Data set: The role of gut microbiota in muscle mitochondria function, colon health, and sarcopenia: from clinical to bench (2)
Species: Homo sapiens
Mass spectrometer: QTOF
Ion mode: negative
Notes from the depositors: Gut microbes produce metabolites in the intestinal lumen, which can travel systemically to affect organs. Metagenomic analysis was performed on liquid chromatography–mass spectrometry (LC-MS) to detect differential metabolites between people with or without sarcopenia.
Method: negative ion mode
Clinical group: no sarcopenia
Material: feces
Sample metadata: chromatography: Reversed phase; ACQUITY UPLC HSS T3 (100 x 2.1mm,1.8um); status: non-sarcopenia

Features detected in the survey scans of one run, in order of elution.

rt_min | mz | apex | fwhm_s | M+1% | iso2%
4.07 | 407.123 | 1.0e3 | 4 | - | -
4.07 | 437.097 | 1.0e3 | 4 | - | -
4.07 | 132.046 | 8.9e2 | 4 | - | -
4.07 | 142.066 | 8.7e2 | 3 | - | -
4.07 | 405.108 | 7.9e2 | 4 | - | -
4.07 | 234.041 | 7.7e2 | 3 | - | -
4.07 | 324.015 | 6.5e2 | 3 | - | -
4.07 | 380.902 | 5.1e2 | 3 | - | -
4.07 | 328.042 | 5.0e2 | 3 | - | -
4.07 | 382.899 | 4.8e2 | 3 | - | -
4.07 | 125.097 | 4.7e2 | 2 | - | -
4.07 | 365.113 | 4.6e2 | 3 | - | -
4.07 | 256.037 | 4.4e2 | 3 | - | -
4.07 | 393.109 | 3.6e2 | 2 | - | -
4.08 | 349.118 | 1.4e3 | 4 | 28 | -
4.08 | 236.056 | 1.4e3 | 3 | - | -
4.08 | 125.874 | 1.4e3 | 5 | - | -
4.08 | 330.928 | 1.3e3 | 3 | - | -
4.08 | 190.051 | 1.1e3 | 4 | - | -
4.08 | 218.046 | 9.3e2 | 3 | - | -
4.08 | 186.056 | 8.0e2 | 3 | - | -
4.08 | 172.040 | 7.6e2 | 4 | - | -
4.08 | 289.044 | 7.3e2 | 3 | - | -
4.08 | 239.129 | 6.1e2 | 4 | - | -
4.08 | 347.104 | 6.0e2 | 4 | - | -
4.08 | 262.024 | 5.5e2 | 4 | - | -
4.08 | 286.070 | 4.5e2 | 3 | - | -
4.08 | 131.038 | 4.4e2 | 3 | - | -
4.08 | 435.081 | 3.6e2 | 2 | - | -
4.08 | 361.082 | 3.6e2 | 2 | - | -
4.08 | 468.102 | 3.2e2 | 2 | - | -
4.08 | 198.808 | 2.9e2 | 13 | - | -
4.08 | 176.071 | 2.8e2 | 2 | - | -
4.08 | 566.154 | 2.8e2 | 2 | - | -
4.08 | 130.066 | 1.3e3 | 4 | - | -
4.08 | 116.050 | 1.1e3 | 3 | - | -
4.08 | 127.870 | 1.0e3 | 5 | - | -
4.08 | 288.085 | 8.9e2 | 5 | - | -
4.08 | 409.137 | 7.0e2 | 2 | - | -
4.08 | 168.030 | 5.6e2 | 5 | - | -
4.08 | 303.050 | 5.4e2 | 5 | - | -
4.08 | 160.040 | 4.8e2 | 4 | - | -
4.08 | 377.113 | 4.0e2 | 3 | - | -
4.08 | 466.087 | 2.9e2 | 2 | - | -
4.08 | 157.053 | 2.8e2 | 4 | - | -
4.09 | 191.046 | 8.1e2 | 5 | - | -
4.10 | 393.892 | 3.7e2 | 17 | - | -
4.11 | 245.139 | 5.8e2 | 5 | - | -
4.11 | 119.037 | 3.0e2 | 8 | - | -
4.12 | 181.839 | 3.3e2 | 22 | - | -
4.12 | 199.761 | 3.2e2 | 2 | - | -
4.13 | 319.128 | 4.3e2 | 3 | - | -
4.13 | 165.913 | 3.8e2 | 9 | - | -
4.13 | 373.138 | 3.7e2 | 4 | - | -
4.13 | 271.155 | 3.3e2 | 3 | - | -
4.13 | 259.145 | 8.0e2 | 4 | - | -
4.14 | 358.103 | 1.2e3 | 2 | - | -
4.14 | 335.161 | 8.8e2 | 5 | - | -
4.14 | 303.135 | 6.6e2 | 4 | - | -
4.14 | 163.040 | 5.6e2 | 6 | - | -
4.15 | 201.889 | 5.8e2 | 36 | - | -
4.15 | 201.025 | 3.9e2 | 11 | - | -
4.16 | 289.165 | 8.9e2 | 3 | - | -
4.16 | 483.205 | 8.3e2 | 3 | - | -
4.16 | 122.894 | 4.3e2 | 57 | - | -
4.17 | 430.207 | 1.4e3 | 3 | - | -
4.17 | 403.188 | 1.2e3 | 3 | - | -
4.17 | 405.186 | 4.8e2 | 2 | - | -
4.17 | 254.949 | 3.4e2 | 36 | - | -
4.18 | 396.129 | 7.2e2 | 3 | - | -
4.18 | 337.050 | 6.5e2 | 4 | - | -
4.18 | 167.071 | 5.0e2 | 3 | - | -
4.18 | 245.895 | 3.3e2 | 10 | - | -
4.18 | 487.161 | 3.3e2 | 2 | - | -
4.18 | 445.080 | 7.0e2 | 2 | - | -
4.18 | 333.134 | 5.4e2 | 3 | - | -
4.18 | 194.956 | 4.6e2 | 27 | - | -
4.18 | 381.075 | 4.1e2 | 2 | - | -
4.18 | 258.012 | 3.8e2 | 2 | - | -
4.19 | 471.977 | 6.7e2 | 3 | - | -
4.19 | 408.093 | 6.5e2 | 3 | - | -
4.19 | 507.951 | 6.1e2 | 2 | - | -
4.19 | 509.950 | 5.6e2 | 3 | - | -
4.19 | 195.029 | 5.3e2 | 5 | - | -
4.19 | 369.099 | 5.0e2 | 2 | - | -
4.19 | 437.999 | 4.6e2 | 2 | - | -
4.19 | 473.975 | 4.5e2 | 2 | - | -
4.19 | 281.247 | 3.7e2 | 4 | - | -
4.19 | 359.207 | 3.4e2 | 4 | - | -
4.20 | 345.097 | 1.0e3 | 3 | - | -
4.20 | 231.123 | 6.4e2 | 3 | - | -
4.20 | 135.046 | 3.4e2 | 4 | - | -
4.21 | 269.176 | 5.1e2 | 2 | - | -
4.21 | 187.861 | 4.1e2 | 14 | - | -
4.21 | 514.891 | 3.2e2 | 8 | - | -
4.21 | 222.844 | 3.0e2 | 4 | - | -
4.22 | 170.884 | 6.0e2 | 15 | - | -
4.22 | 213.113 | 4.8e2 | 71 | - | -
4.23 | 194.928 | 1.1e3 | 30 | - | -
4.23 | 345.154 | 5.8e2 | 2 | - | -
